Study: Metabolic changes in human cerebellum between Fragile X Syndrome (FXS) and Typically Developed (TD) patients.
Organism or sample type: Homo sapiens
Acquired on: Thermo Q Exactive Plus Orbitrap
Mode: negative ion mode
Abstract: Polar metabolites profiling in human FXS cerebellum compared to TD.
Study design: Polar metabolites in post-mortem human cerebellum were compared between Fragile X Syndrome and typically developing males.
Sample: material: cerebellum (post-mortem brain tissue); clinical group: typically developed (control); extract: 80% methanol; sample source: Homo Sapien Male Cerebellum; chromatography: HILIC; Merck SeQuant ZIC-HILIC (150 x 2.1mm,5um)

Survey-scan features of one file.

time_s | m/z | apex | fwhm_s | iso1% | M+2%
544 | 143.915 | 1.5e5 | 17 | - | -
544 | 271.948 | 5.2e4 | 7 | - | -
544 | 211.001 | 5.2e4 | 12 | - | -
544 | 251.079 | 3.9e4 | 10 | 10 | -
544 | 140.071 | 3.7e4 | 50 | - | -
544 | 303.168 | 3.3e4 | 13 | - | -
544 | 308.099 | 3.1e4 | 12 | - | -
544 | 175.024 | 2.9e4 | 20 | - | -
544 | 101.034 | 2.8e4 | 41 | - | -
544 | 269.089 | 8.7e4 | 11 | 14 | -
544 | 316.061 | 3.3e4 | 16 | 14 | -
545 | 426.023 | 1.6e5 | 13 | 14 | -
545 | 239.065 | 3.0e4 | 10 | - | -
547 | 347.019 | 2.1e5 | 15 | 17 | -
547 | 372.964 | 9.0e4 | 12 | - | -
547 | 110.999 | 2.9e4 | 29 | - | -
547 | 200.173 | 2.8e4 | 15 | - | -
547 | 283.105 | 1.3e5 | 22 | - | -
548 | 240.871 | 1.9e5 | 34 | - | -
548 | 274.042 | 4.1e4 | 10 | 30 | -
548 | 133.013 | 3.3e4 | 15 | - | -
548 | 264.946 | 3.0e4 | 10 | - | -
548 | 459.045 | 2.8e4 | 27 | - | -
548 | 109.076 | 2.8e4 | 41 | - | -
550 | 169.086 | 3.7e4 | 20 | - | -
550 | 340.125 | 3.3e4 | 57 | - | -
550 | 255.060 | 3.2e4 | 10 | - | -
550 | 259.023 | 2.9e4 | 13 | - | -
551 | 215.067 | 1.6e5 | 12 | - | -
551 | 487.101 | 1.5e5 | 11 | 19 | -
551 | 239.871 | 6.9e4 | 35 | - | -
551 | 428.027 | 5.5e4 | 10 | - | -
551 | 323.029 | 4.1e4 | 12 | - | -
551 | 330.040 | 4.0e4 | 9 | 14 | -
551 | 150.066 | 3.3e4 | 10 | - | -
552 | 261.038 | 2.1e5 | 10 | 8 | -
552 | 230.114 | 1.4e5 | 10 | - | -
552 | 236.870 | 8.1e4 | 35 | - | -
552 | 118.932 | 4.6e4 | 39 | - | -
552 | 343.024 | 4.5e4 | 13 | - | -
552 | 269.076 | 3.5e4 | 13 | 8 | -
552 | 204.070 | 3.3e4 | 15 | - | -
552 | 174.051 | 3.1e4 | 7 | - | -
552 | 172.105 | 3.0e4 | 41 | - | -
554 | 129.018 | 2.3e5 | 12 | - | -
554 | 237.871 | 1.3e5 | 35 | - | -
554 | 322.045 | 1.0e5 | 13 | - | -
554 | 216.944 | 9.6e4 | 10 | - | -
554 | 184.954 | 2.9e4 | 12 | - | -
555 | 99.008 | 1.4e5 | 13 | - | -
555 | 246.955 | 7.4e4 | 12 | - | -
555 | 80.010 | 4.1e4 | 48 | - | -
557 | 109.040 | 2.0e5 | 15 | - | -
557 | 234.872 | 1.2e5 | 34 | - | -
557 | 146.965 | 9.7e4 | 22 | - | -
557 | 122.035 | 8.5e4 | 6 | - | -
557 | 301.163 | 7.2e4 | 13 | - | -
557 | 108.933 | 3.7e4 | 51 | - | -
557 | 122.966 | 3.4e4 | 15 | - | -
557 | 138.909 | 3.3e4 | 26 | - | -
557 | 219.992 | 3.3e4 | 26 | - | -
557 | 134.912 | 3.1e4 | 44 | - | -
557 | 116.932 | 2.9e4 | 19 | - | -
557 | 234.839 | 2.8e4 | 22 | - | -
558 | 90.932 | 2.3e5 | 34 | - | -
558 | 606.075 | 1.4e5 | 13 | 20 | -
558 | 118.926 | 1.4e5 | 32 | - | -
558 | 161.913 | 1.0e5 | 31 | - | -
558 | 242.873 | 7.7e4 | 34 | - | -
558 | 172.025 | 6.8e4 | 12 | - | -
558 | 171.006 | 4.0e4 | 10 | - | -
558 | 302.534 | 2.9e4 | 7 | - | -
559 | 280.021 | 3.9e4 | 10 | - | -
560 | 238.870 | 1.4e5 | 34 | - | -
560 | 136.891 | 1.2e5 | 41 | - | -
560 | 90.922 | 6.1e4 | 34 | - | -
560 | 373.082 | 5.4e4 | 19 | - | -
560 | 135.894 | 5.4e4 | 37 | - | -
560 | 404.105 | 4.7e4 | 26 | 17 | -
560 | 613.141 | 4.3e4 | 12 | 25 | -
560 | 116.932 | 3.6e4 | 20 | - | -
560 | 156.920 | 2.9e4 | 21 | - | -
560 | 201.906 | 2.9e4 | 21 | - | -
561 | 273.157 | 1.6e5 | 22 | 17 | -
561 | 242.078 | 1.1e5 | 11 | 9 | -
561 | 95.984 | 4.1e4 | 48 | - | -
561 | 340.796 | 3.1e4 | 28 | 12 | 44
561 | 204.913 | 3.0e4 | 23 | - | -
563 | 140.011 | 2.5e5 | 4 | - | -
563 | 136.051 | 2.1e5 | 6 | - | -
563 | 148.051 | 2.0e5 | 6 | - | -
563 | 163.062 | 1.8e5 | 6 | - | -
563 | 131.035 | 1.8e5 | 6 | - | -
563 | 157.051 | 1.6e5 | 6 | - | -
563 | 92.024 | 1.6e5 | 6 | - | -
563 | 159.066 | 1.1e5 | 12 | - | -
563 | 150.066 | 1.1e5 | 6 | - | -
563 | 121.051 | 1.0e5 | 4 | - | -
563 | 130.040 | 1.0e5 | 4 | - | -
563 | 120.056 | 1.0e5 | 12 | - | -
